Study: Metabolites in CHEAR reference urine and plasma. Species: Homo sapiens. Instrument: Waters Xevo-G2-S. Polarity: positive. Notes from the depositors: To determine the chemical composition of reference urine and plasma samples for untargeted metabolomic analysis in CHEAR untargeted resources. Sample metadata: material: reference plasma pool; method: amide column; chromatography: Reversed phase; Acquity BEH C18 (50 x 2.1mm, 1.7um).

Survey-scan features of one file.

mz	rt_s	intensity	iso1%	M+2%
409.178	136	1.0e3	-	-
854.543	136	9.2e2	-	-
133.064	136	9.0e2	-	-
111.091	136	9.0e2	-	-
108.070	136	6.8e2	-	-
432.305	137	1.5e3	-	-
722.480	137	1.5e3	-	-
299.033	137	1.2e3	-	-
328.213	137	1.1e3	-	-
564.362	137	9.9e2	-	-
283.191	137	9.9e2	-	-
101.108	137	9.2e2	-	-
504.316	137	9.2e2	-	-
415.251	137	8.4e2	-	-
854.595	137	8.4e2	-	-
144.109	137	8.2e2	-	-
722.552	137	7.3e2	-	-
620.417	137	5.8e2	-	-
713.055	138	1.6e3	-	-
656.044	138	1.5e3	-	-
371.229	138	1.5e3	-	-
823.223	138	1.5e3	-	-
372.168	138	1.4e3	-	-
486.384	138	1.3e3	-	-
723.502	138	1.3e3	-	-
328.219	138	1.3e3	-	-
256.113	138	1.1e3	-	-
184.987	138	1.1e3	-	-
530.405	138	1.1e3	-	-
658.023	138	9.0e2	-	-
656.015	138	9.0e2	-	-
680.427	138	7.2e2	-	-
855.564	138	5.9e2	-	-
771.181	138	5.3e2	-	-
473.096	139	1.6e3	-	-
659.028	139	1.3e3	-	-
813.696	139	1.2e3	-	-
102.128	139	1.1e3	-	-
810.672	139	8.6e2	-	-
131.534	139	8.5e2	-	-
460.308	139	7.6e2	-	-
767.209	139	7.4e2	-	-
174.091	139	5.7e2	-	-
353.115	140	1.3e3	-	-
172.132	140	1.2e3	-	-
785.620	140	9.4e2	-	-
813.653	140	9.1e2	-	-
728.560	140	8.6e2	-	-
618.453	140	7.0e2	-	-
215.020	141	1.6e3	-	-
307.242	141	1.6e3	-	-
654.994	141	1.1e3	-	-
98.984	143	1.4e3	-	-
550.632	144	9.0e2	-	-
1091.709	145	1.6e3	-	-
599.437	146	1.5e3	-	-
1066.718	146	1.1e3	-	-
1006.702	147	1.5e3	-	-
519.326	147	1.1e3	-	-
502.330	147	1.1e3	-	-
1032.639	147	1.1e3	-	-
1033.627	147	9.7e2	-	-
1068.621	147	6.1e2	-	-
523.283	148	1.5e3	-	-
478.355	148	1.3e3	-	-
536.297	148	1.2e3	-	-
245.115	149	1.1e3	-	-
139.987	151	1.3e3	-	-
473.116	151	9.2e2	-	-
742.334	151	8.8e2	-	-
419.035	152	1.6e3	-	-
141.958	152	1.5e3	-	-
634.437	152	9.7e2	-	-
504.349	152	7.8e2	-	-
300.202	152	6.2e2	-	-
252.068	153	1.3e3	-	-
133.064	153	8.3e2	-	-
715.070	153	7.1e2	-	-
530.404	154	7.4e2	-	-
118.120	154	6.6e2	-	-
147.118	154	6.0e2	-	-
124.082	154	5.4e2	-	-
143.118	155	7.1e2	-	-
380.843	158	8.8e2	-	-
182.057	158	8.1e2	-	-
488.567	159	1.0e3	-	-
792.440	159	2.2e2	-	-
132.076	160	8.1e2	-	-
1159.931	160	7.4e2	-	-
564.482	160	6.6e2	-	-
1157.956	160	6.1e2	-	-
1014.046	160	5.2e2	-	-
1082.014	160	5.1e2	-	-
784.315	160	5.0e2	-	-
989.147	160	4.8e2	-	-
780.331	160	3.3e2	-	-
1008.114	161	1.3e3	-	-
860.215	161	1.3e3	-	-
562.480	161	1.2e3	-	-
264.756	161	1.2e3	-	-
858.224	161	1.1e3	-	-
1010.036	161	9.7e2	-	-
856.210	161	8.1e2	-	-
410.634	161	7.8e2	-	-
987.141	161	7.5e2	-	-
934.126	161	6.8e2	-	-
983.151	161	6.2e2	-	-
558.517	161	6.1e2	-	-
334.708	161	5.3e2	-	-
704.353	161	5.3e2	-	-
854.208	161	4.2e2	-	-
710.396	161	3.6e2	-	-
712.338	162	1.4e3	-	-
488.545	162	1.4e3	-	-
336.708	162	8.3e2	-	-
640.418	162	6.0e2	-	-
636.451	162	5.3e2	-	-
562.449	162	4.0e2	-	-
1014.131	162	3.5e2	-	-
632.419	163	1.4e3	-	-
334.695	163	1.1e3	-	-
985.162	163	8.9e2	-	-
985.100	163	4.2e2	-	-
1012.191	165	2.1e2	-	-
610.548	168	6.3e2	-	-
492.624	168	5.0e2	-	-
215.016	168	4.5e2	-	-
1082.211	168	2.3e2	-	-
432.710	169	1.1e3	-	-
954.333	169	9.6e2	-	-
372.735	169	8.2e2	-	-
666.498	169	7.5e2	-	-
956.272	169	6.7e2	-	-
1016.316	169	6.0e2	-	-
374.725	169	5.1e2	-	-
1130.156	169	4.5e2	-	-
788.465	169	4.3e2	-	-
898.322	169	4.0e2	-	-
428.715	169	3.9e2	-	-
440.726	169	3.4e2	-	-
906.391	169	2.9e2	-	-
1136.237	169	2.9e2	-	-
324.813	169	2.3e2	-	-
850.422	169	1.9e2	-	-
606.560	170	1.6e3	-	-
1072.248	170	7.8e2	-	-
1016.277	170	7.5e2	-	-
492.662	170	7.5e2	-	-
842.414	170	7.5e2	-	-
896.383	170	6.6e2	-	-
1188.166	170	5.6e2	-	-
1196.144	170	5.1e2	-	-
546.626	170	4.8e2	-	-
314.799	170	4.6e2	-	-
604.545	170	4.4e2	-	-
1018.234	170	3.3e2	-	-
1020.236	170	2.9e2	-	-
1020.304	170	2.8e2	-	-
548.641	170	2.8e2	-	-
1138.166	170	2.7e2	-	-
1024.274	170	2.4e2	-	-
842.360	170	2.1e2	-	-
778.440	171	1.3e3	-	-
1132.185	171	1.0e3	-	-
670.522	171	6.3e2	-	-
1190.165	171	6.0e2	-	-
608.533	171	5.7e2	-	-
1080.222	171	5.3e2	-	-
608.599	171	5.3e2	-	-
1020.271	171	4.5e2	-	-
490.625	171	4.2e2	-	-
788.434	171	3.9e2	-	-
1076.184	171	2.4e2	-	-
840.464	171	1.8e2	-	-
784.423	172	1.6e3	-	-
786.427	172	1.1e3	-	-
428.696	172	1.0e3	-	-
550.609	172	9.7e2	-	-
374.737	172	8.4e2	-	-
786.465	172	8.4e2	-	-
1132.205	172	8.1e2	-	-
546.604	172	7.4e2	-	-
956.373	172	6.9e2	-	-
844.399	172	6.9e2	-	-
958.371	172	6.9e2	-	-
1070.239	172	6.9e2	-	-
954.374	172	6.4e2	-	-
958.277	172	6.1e2	-	-
664.560	172	5.9e2	-	-
1078.231	172	5.9e2	-	-
904.340	172	4.8e2	-	-
960.372	172	4.6e2	-	-
1014.319	172	4.5e2	-	-
1138.199	172	4.4e2	-	-
838.379	172	4.4e2	-	-
434.711	172	3.8e2	-	-
783.466	172	3.7e2	-	-
894.366	172	3.4e2	-	-
206.896	172	3.4e2	-	-
724.531	172	3.2e2	-	-
